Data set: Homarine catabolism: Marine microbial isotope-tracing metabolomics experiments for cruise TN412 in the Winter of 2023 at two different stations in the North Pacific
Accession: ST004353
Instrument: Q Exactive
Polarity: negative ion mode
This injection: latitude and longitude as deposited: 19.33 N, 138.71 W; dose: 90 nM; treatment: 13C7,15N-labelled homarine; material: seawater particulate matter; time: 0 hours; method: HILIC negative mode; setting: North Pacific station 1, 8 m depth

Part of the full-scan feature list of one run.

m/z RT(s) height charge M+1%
111.055 563 1.6e5 - -
146.071 563 1.6e5 - -
93.008 563 1.5e5 - -
116.024 563 1.3e5 - -
202.073 563 1.1e5 - -
303.681 564 5.3e4 - -
96.976 565 1.0e5 - -
141.001 565 9.1e4 - -
151.025 565 7.1e4 - -
61.001 566 3.0e5 - -
358.873 566 5.4e4 - -
61.027 567 8.6e4 - -
61.998 568 1.1e5 - -
164.046 568 8.1e4 - -
302.731 568 6.8e4 - -
284.733 568 6.7e4 - -
61.036 570 1.0e5 - -
226.950 570 5.2e4 - -
348.706 570 5.0e4 - -
375.605 571 4.8e5 - -
80.964 571 4.7e5 - -
373.607 571 3.5e5 - -
377.603 571 2.4e5 - -
256.236 571 5.0e4 - -
61.001 572 4.6e5 - -
265.922 572 2.6e5 - -
292.005 572 8.8e4 - -
304.729 572 8.3e4 - -
212.132 572 7.5e4 - -
162.840 573 1.6e5 - -
366.645 573 5.0e4 - -
296.687 574 1.4e5 - -
294.689 574 1.2e5 - -
80.902 574 6.9e4 - -
267.920 575 1.7e5 - -
78.931 575 6.5e4 - -
78.904 575 6.4e4 - -
263.740 576 4.0e5 - -
180.841 576 3.6e5 - -
158.844 576 1.9e5 - -
263.924 576 1.4e5 - -
100.039 576 6.8e4 - -
155.001 576 2.1e5 - -
261.742 576 1.2e5 - -
303.681 576 9.2e4 - -
290.007 576 8.9e4 - -
92.049 578 1.2e5 - -
260.811 578 7.1e4 - -
160.842 578 3.3e5 - -
268.732 578 1.5e5 - -
177.869 579 9.9e4 - -
322.727 579 9.6e4 - -
301.683 579 6.9e4 - -
179.844 579 5.8e4 - -
256.816 579 5.2e4 - -
144.920 579 4.5e4 - -
178.843 581 3.3e5 - -
87.044 581 2.6e5 - -
91.021 581 1.5e5 - -
200.822 581 1.5e5 - -
115.075 581 1.5e5 - -
226.054 581 1.4e5 - -
141.001 581 1.4e5 - -
252.884 581 1.3e5 - -
202.820 581 8.0e4 - -
254.882 582 1.6e5 - -
117.091 582 9.9e4 - -
138.906 582 7.9e4 - -
348.707 582 6.0e4 - -
320.729 583 1.2e5 - -
258.814 583 1.1e5 - -
177.078 583 8.7e4 - -
218.896 583 8.5e4 - -
198.824 583 8.1e4 - -
137.035 583 6.7e4 - -
65.013 584 4.6e5 - -
105.045 584 3.6e5 - -
120.056 584 3.5e5 - -
107.043 584 2.5e5 - -
148.051 584 2.4e5 - -
136.051 584 2.2e5 - -
110.035 584 1.8e5 - -
122.035 584 1.8e5 - -
150.066 584 1.7e5 - -
162.066 584 1.3e5 - -
144.056 584 1.3e5 - -
108.019 584 1.0e5 - -
172.062 584 1.0e5 - -
121.040 584 9.9e4 - -
133.040 584 9.7e4 - -
149.046 584 9.5e4 - -
138.066 584 9.4e4 - -
161.046 584 9.1e4 - -
116.024 584 8.8e4 - -
89.013 584 8.7e4 - -
108.056 584 8.4e4 - -
286.731 584 8.1e4 - -
119.060 584 8.1e4 - -
298.686 584 8.0e4 - -
134.071 584 7.9e4 - -
96.056 584 7.8e4 - -
146.035 584 7.2e4 - -
111.019 584 6.3e4 - -
96.008 584 5.8e4 - -
184.062 584 5.2e4 - -
61.027 585 9.2e4 - -
136.908 585 6.5e4 - -
173.082 586 7.2e4 - -
129.091 586 6.6e4 - -
146.024 586 5.9e4 - -
61.017 588 1.4e5 - -
391.667 589 5.6e4 - -
356.876 589 5.1e4 - -
389.669 589 4.9e4 - -
61.017 592 2.6e5 - -
163.896 594 4.6e4 - -
115.039 596 7.4e4 - -
134.960 596 6.4e4 - -
72.008 597 4.5e4 - -
140.965 598 1.6e5 - -
134.981 598 7.8e4 - -
268.071 598 5.9e4 - -
180.958 599 1.0e5 - -
414.163 599 4.9e4 - -
82.040 601 2.6e5 - -
123.055 601 1.4e5 - -
150.066 601 1.4e5 - -
172.976 602 8.2e4 - -
337.906 602 5.0e4 - -
75.993 603 1.5e5 - -
172.957 603 4.9e4 - -
121.051 604 4.4e5 - -
90.970 604 1.8e5 - -
149.046 604 8.6e4 - -
135.067 604 7.4e4 - -
160.062 604 7.2e4 - -
111.019 604 6.1e4 - -
246.930 604 4.8e4 - -
116.927 605 1.2e5 - -
190.974 605 9.7e4 - -
103.998 605 6.6e4 - -
119.024 605 5.7e4 - -
238.949 605 5.3e4 - -
132.983 606 2.4e5 - -
253.093 606 9.8e4 - -
198.956 606 6.1e4 - -
214.080 607 1.6e5 - -
138.019 607 5.8e4 - -
160.051 607 5.8e4 - -
133.984 608 7.4e4 - -
121.051 609 3.8e5 - -
145.051 609 2.9e5 - -
131.035 609 2.5e5 - -
133.051 609 2.1e5 - -
171.067 609 2.0e5 - -
76.990 609 2.0e5 - -
118.040 609 1.9e5 - -
122.035 609 1.6e5 - -
75.993 609 1.5e5 - -
157.051 609 1.5e5 - -
144.056 609 1.1e5 - -
89.013 609 8.6e4 - -
172.062 609 8.2e4 - -
198.078 609 7.1e4 - -
133.040 609 6.0e4 - -
184.062 609 4.9e4 - -
134.071 609 4.7e4 - -
148.112 610 4.6e4 - -
61.017 611 1.6e5 - -
96.969 613 3.7e5 - -
195.810 613 3.2e5 - -
92.927 613 2.8e5 - -
61.005 613 5.3e4 - -
61.036 613 5.3e4 - -
61.018 614 1.1e5 - -
182.929 615 1.2e5 - -
150.949 615 7.7e4 - -
152.947 615 4.6e4 - -
140.872 617 6.9e4 - -
134.894 617 5.0e5 - -
136.877 617 2.3e5 - -
91.029 618 4.9e5 - -
195.810 618 4.6e5 - -
145.051 618 3.8e5 - -
160.841 618 3.5e5 - -
92.024 618 3.3e5 - -
162.838 618 3.2e5 - -
199.805 618 3.1e5 - -
120.056 618 2.7e5 - -
105.045 618 2.6e5 - -
131.035 618 2.5e5 - -
148.051 618 2.4e5 - -
133.051 618 2.2e5 - -
130.040 618 2.2e5 - -
157.051 618 2.2e5 - -
136.051 618 2.0e5 - -
163.062 618 1.9e5 - -
136.891 618 1.6e5 - -
159.067 618 1.6e5 - -
150.066 618 1.5e5 - -
